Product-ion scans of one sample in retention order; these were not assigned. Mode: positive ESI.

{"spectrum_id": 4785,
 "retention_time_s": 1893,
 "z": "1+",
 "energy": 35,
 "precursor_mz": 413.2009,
 "moz": [120.871,148.087,152.032,170.051,171.015,244.970,339.700,349.365,355.098,370.106,377.950,378.733,382.081,392.302,396.253,404.792],
 "int": [7,7,5,100,18,9,5,9,18,13,8,5,4,6,35,27]}

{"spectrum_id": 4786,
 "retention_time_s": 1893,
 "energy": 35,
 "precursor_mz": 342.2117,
 "moz": [135.038,324.170,325.051,333.109],
 "int": [100,26,9,5]}

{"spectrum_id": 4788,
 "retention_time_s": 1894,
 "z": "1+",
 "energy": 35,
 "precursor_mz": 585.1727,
 "moz": [439.205,497.220,507.176,541.202],
 "int": [40,39,87,100]}

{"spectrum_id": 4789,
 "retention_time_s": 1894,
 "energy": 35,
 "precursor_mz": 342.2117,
 "moz": [135.064,306.321,314.391,324.226,325.030],
 "int": [100,4,11,22,6]}

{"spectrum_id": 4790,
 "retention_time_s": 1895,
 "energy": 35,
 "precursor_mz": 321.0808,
 "moz": [144.925,162.950,275.023,285.153,302.997],
 "int": [6,10,4,6,100]}

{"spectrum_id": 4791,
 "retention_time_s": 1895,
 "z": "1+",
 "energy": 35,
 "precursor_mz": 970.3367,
 "moz": [444.212,499.263,573.446,633.153,639.368,703.946,705.795,915.818],
 "int": [74,41,100,44,60,60,40,66]}

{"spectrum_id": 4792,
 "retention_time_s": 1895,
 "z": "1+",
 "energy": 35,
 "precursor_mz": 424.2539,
 "moz": [198.961,200.137,217.054,238.302,244.180,245.961,255.986,261.062,262.148,272.132,276.260,287.334,295.253,299.251,310.349,314.207,318.190,325.295,348.034,352.356,367.263,378.004,379.433,387.137,388.439,406.086,406.831,415.137],
 "int": [23,14,16,15,20,13,17,16,100,20,20,25,22,15,35,13,23,13,21,19,20,14,16,43,26,83,48,97]}

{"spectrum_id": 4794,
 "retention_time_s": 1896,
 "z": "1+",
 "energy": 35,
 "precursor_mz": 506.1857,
 "moz": [147.034,153.037,164.945,170.990,308.942,313.140,325.177,326.687,344.230,374.207,376.142,460.157,462.150,470.279,471.079,487.735,488.369],
 "int": [25,6,49,8,39,18,13,36,10,4,6,5,6,11,8,19,100]}

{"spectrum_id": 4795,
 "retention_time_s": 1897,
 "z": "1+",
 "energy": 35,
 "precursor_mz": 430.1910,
 "moz": [160.997,163.034,235.024,239.133,254.879,269.127,291.109,320.824,321.908,338.097,338.916,340.028,342.726,385.031,395.032,413.138,422.295],
 "int": [36,7,11,5,5,17,5,54,67,10,65,100,5,46,6,87,4]}

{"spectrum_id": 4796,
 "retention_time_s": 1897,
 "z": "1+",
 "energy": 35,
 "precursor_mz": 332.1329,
 "moz": [145.003,153.025,163.004,169.966,180.006,219.054,233.178,242.956,261.015,278.986,313.135,314.105,315.021],
 "int": [8,9,7,24,77,100,6,4,46,68,6,9,12]}

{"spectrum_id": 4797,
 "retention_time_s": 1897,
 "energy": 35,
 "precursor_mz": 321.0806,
 "moz": [144.948,162.952,247.142,303.083],
 "int": [4,8,5,100]}

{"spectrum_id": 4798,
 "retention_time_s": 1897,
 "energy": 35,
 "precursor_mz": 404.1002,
 "moz": [131.157,150.142,151.195,164.046,183.229,190.140,195.097,206.002,214.062,224.087,242.098,258.964,268.203,282.937,310.322,316.226,320.262,321.354,331.138,342.417,346.235,356.112,359.149,360.219,367.022,382.222,386.367,388.934],
 "int": [7,10,9,18,10,10,12,79,27,41,100,16,16,9,11,11,6,11,9,11,15,7,46,37,11,17,41,13]}

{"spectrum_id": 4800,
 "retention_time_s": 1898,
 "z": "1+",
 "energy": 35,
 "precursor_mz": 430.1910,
 "moz": [144.962,159.119,161.021,163.854,223.213,234.967,236.804,251.128,269.157,303.316,320.734,321.933,338.829,339.936,367.213,373.200,385.051,394.816,395.443,413.078,413.807],
 "int": [6,5,21,4,5,9,5,5,13,9,57,61,59,100,5,6,60,6,7,74,10]}

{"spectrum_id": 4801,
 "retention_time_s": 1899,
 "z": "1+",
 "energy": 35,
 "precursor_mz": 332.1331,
 "moz": [145.040,152.993,163.022,170.010,173.012,179.962,192.994,218.979,243.016,261.048,278.960,313.340,315.126],
 "int": [7,10,6,24,4,84,7,100,5,52,62,7,11]}

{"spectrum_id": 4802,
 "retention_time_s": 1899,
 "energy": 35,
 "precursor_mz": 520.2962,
 "moz": [313.134],
 "int": [100]}

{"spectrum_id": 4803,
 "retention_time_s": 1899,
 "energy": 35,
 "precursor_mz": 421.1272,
 "moz": [224.976,247.251,259.012,275.302,276.866,280.790,289.122,291.288,299.035,305.294,317.253,325.301,333.071,352.736,354.117,357.295,359.209,373.170,375.108,377.019,385.124,398.789,402.667,403.306,405.804],
 "int": [5,6,32,6,6,6,13,9,63,7,8,10,22,5,6,4,12,6,17,27,15,5,34,100,14]}

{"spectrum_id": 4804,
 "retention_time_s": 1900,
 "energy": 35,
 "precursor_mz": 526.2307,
 "moz": [175.024,230.067,249.059,289.149,303.906,309.006,320.864,338.887,341.261,346.115,347.394,363.007,364.120,390.893,392.041,393.939,420.185,430.845,466.881,471.492,480.816,490.113,494.096,498.656,506.839,508.276,515.034,516.814],
 "int": [12,23,18,7,18,7,31,30,13,7,7,14,88,8,18,10,7,7,9,10,11,10,8,12,13,100,17,25]}

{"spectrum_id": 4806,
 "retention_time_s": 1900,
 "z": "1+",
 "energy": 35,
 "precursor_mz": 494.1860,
 "moz": [145.007,159.012,162.930,187.094,204.996,229.086,247.123,265.033,279.060,296.921,300.900,302.875,313.201,314.198,318.149,320.303,320.911,338.250,339.001,356.141,476.710],
 "int": [8,6,25,13,20,8,18,24,8,7,31,10,5,7,6,40,100,13,64,8,15]}

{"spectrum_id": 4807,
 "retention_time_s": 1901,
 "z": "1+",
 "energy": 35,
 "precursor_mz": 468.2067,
 "moz": [165.099,207.031,229.849,236.184,239.198,244.998,263.194,278.171,288.330,304.777,311.172,320.271,336.371,338.096,352.163,376.736,381.320,383.966,389.209,397.217,417.349,420.431,422.819,423.443,424.292,432.513,450.129,450.942],
 "int": [16,27,38,33,24,20,19,15,24,30,39,86,34,15,43,60,60,29,19,45,25,18,32,26,100,58,42,23]}

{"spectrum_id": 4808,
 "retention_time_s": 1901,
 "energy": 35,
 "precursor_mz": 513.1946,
 "moz": [265.089,281.134,287.194,298.078,337.297,338.328,345.166,351.157,365.202,381.401,391.132,409.363,415.112,415.718,424.207,432.466,465.038,467.002,477.257,483.120,495.146,496.042],
 "int": [5,5,4,9,4,5,5,59,9,6,4,4,10,6,11,6,5,100,24,4,81,9]}

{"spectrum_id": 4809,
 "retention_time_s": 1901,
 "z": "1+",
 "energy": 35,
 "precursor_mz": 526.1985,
 "moz": [155.805,163.177,214.074,223.063,236.898,274.054,290.260,300.159,362.978,364.208,378.064,382.433,400.689,410.254,427.411,444.815,450.011,464.099,465.372,467.195,481.018,482.075,483.418,490.353,508.113,509.263,513.785,517.172],
 "int": [17,13,12,22,31,10,15,11,59,100,11,9,10,9,19,24,43,17,32,47,9,13,14,9,56,12,10,13]}

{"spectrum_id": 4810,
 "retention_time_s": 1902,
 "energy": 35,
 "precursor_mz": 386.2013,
 "moz": [120.975,135.150,138.064,159.105,206.134,207.112,221.917,222.990,224.024,225.138,258.007,258.995,265.074,271.153,276.965,294.904,312.908,323.194,328.123,332.929,340.416,341.304,355.214,358.254,368.262,369.206,377.213],
 "int": [34,7,45,6,11,12,15,7,31,5,4,5,4,6,6,54,6,9,4,7,74,5,9,9,100,13,11]}

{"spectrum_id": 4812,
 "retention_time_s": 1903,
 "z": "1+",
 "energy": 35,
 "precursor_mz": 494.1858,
 "moz": [145.020,159.093,162.887,186.953,205.031,229.041,247.074,265.109,279.072,296.953,300.895,302.980,314.226,318.158,320.172,320.824,338.359,339.007,356.123,475.890,476.790],
 "int": [8,6,22,10,14,7,14,17,7,5,27,6,8,5,12,100,17,49,6,7,6]}

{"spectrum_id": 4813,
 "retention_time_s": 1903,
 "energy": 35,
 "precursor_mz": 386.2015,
 "moz": [120.950,138.120,147.098,148.022,161.164,171.035,177.069,178.974,206.092,210.222,233.247,249.249,253.131,258.840,294.356,295.029,296.358,309.809,311.147,312.253,341.209,348.325,351.165,354.399,364.036,367.916,369.241,377.911],
 "int": [46,48,11,12,9,6,18,47,10,9,11,8,11,19,21,79,22,10,7,25,7,13,15,13,23,100,64,18]}

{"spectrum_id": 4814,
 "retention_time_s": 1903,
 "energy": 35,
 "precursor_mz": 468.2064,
 "moz": [202.182,202.897,203.962,249.051,250.967,266.816,270.023,270.709,286.106,287.213,297.022,298.779,305.227,306.235,309.995,332.315,336.135,345.131,379.020,402.463,406.998,408.099,431.162,443.814,450.049,450.831,451.453,455.755],
 "int": [12,6,7,28,8,7,13,8,6,7,8,12,8,15,9,6,11,13,13,12,13,8,7,7,100,10,10,24]}

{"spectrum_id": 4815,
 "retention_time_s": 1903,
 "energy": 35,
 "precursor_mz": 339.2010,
 "moz": [122.947,141.080,159.035,162.860,177.008,293.051,303.112,311.008,321.007],
 "int": [6,8,35,8,24,8,9,7,100]}

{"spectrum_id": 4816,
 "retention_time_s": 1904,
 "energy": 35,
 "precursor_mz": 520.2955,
 "moz": [313.242],
 "int": [100]}

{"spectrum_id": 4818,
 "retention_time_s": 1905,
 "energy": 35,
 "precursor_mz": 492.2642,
 "moz": [313.249,474.972],
 "int": [100,20]}

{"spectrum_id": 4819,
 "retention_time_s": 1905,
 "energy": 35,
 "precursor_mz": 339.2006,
 "moz": [117.146,122.982,141.054,159.029,162.967,176.976,293.191,295.203,297.190,303.296,307.183,311.124,321.171,329.914],
 "int": [6,8,11,59,18,35,24,11,6,12,5,9,100,9]}

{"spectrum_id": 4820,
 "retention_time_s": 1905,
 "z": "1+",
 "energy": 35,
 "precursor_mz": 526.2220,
 "moz": [266.292,285.890,309.160,320.764,329.083,339.060,346.117,358.329,364.247,365.086,374.991,393.918,396.227,402.025,423.187,428.123,432.146,449.803,450.462,467.221,472.082,481.114,482.163,483.262,490.939,498.516,508.116,509.546],
 "int": [20,25,13,45,19,59,16,16,100,20,18,25,28,25,20,24,47,28,20,48,43,37,24,25,23,16,80,33]}

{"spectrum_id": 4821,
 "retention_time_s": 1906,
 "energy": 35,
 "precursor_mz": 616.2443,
 "moz": [369.320,378.430,386.983,404.938,410.505,424.346,425.031,450.116,454.061,477.345,480.172,484.178,486.091,507.284,550.333,563.158,580.354,580.959,598.728,605.974,607.162],
 "int": [19,6,69,100,5,9,22,5,9,6,8,4,5,9,12,4,66,96,10,6,5]}

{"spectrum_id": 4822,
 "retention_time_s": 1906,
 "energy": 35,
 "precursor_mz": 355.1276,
 "moz": [133.005,177.074,223.159,307.170,309.222,319.133,331.141,337.182],
 "int": [4,12,8,4,5,5,5,100]}

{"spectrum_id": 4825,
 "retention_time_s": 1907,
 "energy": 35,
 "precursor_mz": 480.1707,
 "moz": [184.802,227.951,235.118,247.136,282.938,286.293,296.217,297.193,301.140,311.361,313.127,318.273,319.293,321.167,349.220,350.396,355.706,360.026,398.974,400.252,416.360,428.943,437.222,444.349,445.115,462.153,463.340,466.895],
 "int": [14,7,7,8,10,10,13,9,16,17,7,8,17,9,28,7,7,7,15,10,7,8,22,59,67,100,21,10]}

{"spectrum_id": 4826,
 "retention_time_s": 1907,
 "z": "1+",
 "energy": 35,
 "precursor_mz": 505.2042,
 "moz": [153.050,171.091,451.298,469.224,487.245],
 "int": [8,13,4,13,100]}

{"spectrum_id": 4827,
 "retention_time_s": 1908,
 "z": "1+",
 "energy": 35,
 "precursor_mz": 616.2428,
 "moz": [343.186,369.333,386.870,404.728,424.840,469.126,513.965,544.261,562.825,578.557,580.129,581.019,598.359],
 "int": [13,14,38,100,12,4,5,4,14,7,45,56,11]}

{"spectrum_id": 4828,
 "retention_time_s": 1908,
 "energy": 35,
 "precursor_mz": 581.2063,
 "moz": [275.203,283.128,287.040,293.211,337.325,338.316,401.388,405.118,413.193,419.208,437.120,441.338,449.009,457.396,459.259,473.239,483.237,491.177,493.289,499.164,503.995,521.194,536.924,544.553,545.247,562.393,563.179,564.481],
 "int": [7,5,6,6,30,8,7,18,9,31,7,7,27,6,6,7,5,22,5,17,6,8,10,12,23,20,100,5]}

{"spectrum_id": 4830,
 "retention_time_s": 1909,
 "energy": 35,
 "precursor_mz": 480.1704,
 "moz": [165.164,189.008,205.036,232.833,269.214,270.798,281.136,299.796,319.300,321.315,331.076,332.095,361.265,362.174,364.252,368.346,374.274,381.253,400.061,409.118,426.782,437.042,443.525,444.219,444.921,461.942,462.972,467.790],
 "int": [5,7,8,14,5,5,13,7,6,8,12,5,8,8,6,7,6,11,6,10,14,6,18,79,100,89,20,6]}

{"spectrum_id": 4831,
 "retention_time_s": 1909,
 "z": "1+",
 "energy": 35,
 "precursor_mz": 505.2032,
 "moz": [152.983,171.064,469.208,487.208],
 "int": [6,13,14,100]}

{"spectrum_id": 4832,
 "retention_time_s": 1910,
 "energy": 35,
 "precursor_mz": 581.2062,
 "moz": [297.218,318.978,337.177,349.178,364.283,387.149,401.159,405.423,411.273,418.789,419.433,433.403,449.322,459.367,460.229,461.216,462.978,480.960,487.404,491.307,499.286,500.025,507.079,537.370,544.478,549.545,562.379,563.258],
 "int": [10,10,97,14,10,11,16,17,9,22,12,8,13,12,14,39,15,9,7,7,50,32,11,24,11,9,59,100]}

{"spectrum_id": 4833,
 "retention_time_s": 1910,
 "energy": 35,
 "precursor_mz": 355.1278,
 "moz": [177.140,223.139,279.146,309.162,319.077,326.331,337.088],
 "int": [16,6,4,7,5,12,100]}

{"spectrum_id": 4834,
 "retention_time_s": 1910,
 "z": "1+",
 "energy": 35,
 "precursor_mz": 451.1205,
 "moz": [263.220,275.104,289.113,303.162,310.251,319.236,321.111,345.386,361.154,375.264,404.861,407.270,433.148],
 "int": [8,100,14,19,4,39,83,6,4,7,5,8,56]}

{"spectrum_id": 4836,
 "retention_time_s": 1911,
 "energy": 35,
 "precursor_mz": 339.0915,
 "moz": [159.100,162.830,177.150,277.073,279.178,293.161,294.997,303.254,311.162,320.281,321.166],
 "int": [20,13,14,5,4,7,8,10,8,29,100]}

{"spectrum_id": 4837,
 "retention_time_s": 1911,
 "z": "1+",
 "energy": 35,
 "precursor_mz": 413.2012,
 "moz": [117.066,135.141,146.998,199.233,213.901,215.179,233.047,251.089,259.320,278.918,297.028,301.162,305.222,313.229,314.254,321.122,324.772,341.183,345.890,347.999,359.363,365.178,369.207,381.120,395.142,403.754,406.895],
 "int": [5,8,8,4,12,22,12,35,5,9,6,4,7,23,11,5,10,8,6,28,6,5,7,6,100,13,7]}

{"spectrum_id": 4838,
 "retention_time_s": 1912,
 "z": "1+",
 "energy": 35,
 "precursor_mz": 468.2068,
 "moz": [148.990,163.079,175.116,228.925,243.200,253.314,289.005,305.261,307.195,318.974,323.168,336.975,357.123,377.416,405.238,414.844,428.210,433.023,437.049,447.931,451.218,452.193],
 "int": [4,6,5,7,4,8,23,4,25,6,17,9,4,4,12,6,5,7,6,10,100,8]}

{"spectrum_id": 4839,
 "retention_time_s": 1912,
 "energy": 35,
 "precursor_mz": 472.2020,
 "moz": [206.131,258.043,265.168,292.167,295.749,309.919,316.242,320.747,330.155,336.129,338.345,338.982,340.213,366.208,367.383,368.433,373.955,384.188,385.251,396.238,398.053,410.281,412.345,428.459,429.385,435.907,454.262,463.386],
 "int": [8,8,12,15,10,22,12,29,7,13,18,100,9,37,25,16,17,8,9,7,17,9,11,16,14,26,54,15]}

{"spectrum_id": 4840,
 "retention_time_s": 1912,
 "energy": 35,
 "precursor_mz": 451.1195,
 "moz": [269.252,271.103,274.968,289.288,303.009,319.205,321.078,335.234,361.246,375.147,385.110,402.125,415.333,423.084,433.244,441.833],
 "int": [4,7,100,9,14,44,55,5,11,17,5,4,6,5,53,8]}

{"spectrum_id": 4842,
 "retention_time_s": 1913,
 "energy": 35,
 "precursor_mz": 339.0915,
 "moz": [159.096,162.795,177.113,277.201,279.023,293.124,295.321,297.255,303.082,320.935,321.965],
 "int": [13,4,8,6,5,14,5,5,13,100,4]}

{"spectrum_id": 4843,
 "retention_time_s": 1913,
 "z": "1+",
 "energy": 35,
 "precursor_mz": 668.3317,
 "moz": [327.241],
 "int": [100]}

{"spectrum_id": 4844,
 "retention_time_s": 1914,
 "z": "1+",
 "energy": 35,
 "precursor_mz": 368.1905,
 "moz": [188.954,203.102,206.052,211.053,213.189,230.905,246.907,248.861,265.860,276.045,277.061,302.002,304.991,308.359,311.203,313.934,315.106,323.016,324.080,327.242,332.803,349.988,350.938,358.898,360.975],
 "int": [10,16,5,6,4,20,5,100,5,6,14,5,5,7,5,5,63,8,24,6,20,75,52,13,4]}

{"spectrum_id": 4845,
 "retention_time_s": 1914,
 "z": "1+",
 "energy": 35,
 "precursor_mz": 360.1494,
 "moz": [135.082,152.973,163.011,181.022,199.138,343.129],
 "int": [8,17,34,100,84,13]}

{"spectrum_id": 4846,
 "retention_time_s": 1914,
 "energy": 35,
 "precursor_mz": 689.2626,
 "moz": [439.494,473.305,487.543,513.089,527.208,528.378,648.165,671.164],
 "int": [4,4,6,6,100,14,6,17]}

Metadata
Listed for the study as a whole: Petroselinum crispum, blank sample
Mass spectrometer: LTQ-FT (Thermo Fisher Scientific)
This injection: organism: Petroselinum crispum; treatment: greenhouse grown, 15N labeled; tissue: shoot
Title: LC-MS analysis of parsley
Accession: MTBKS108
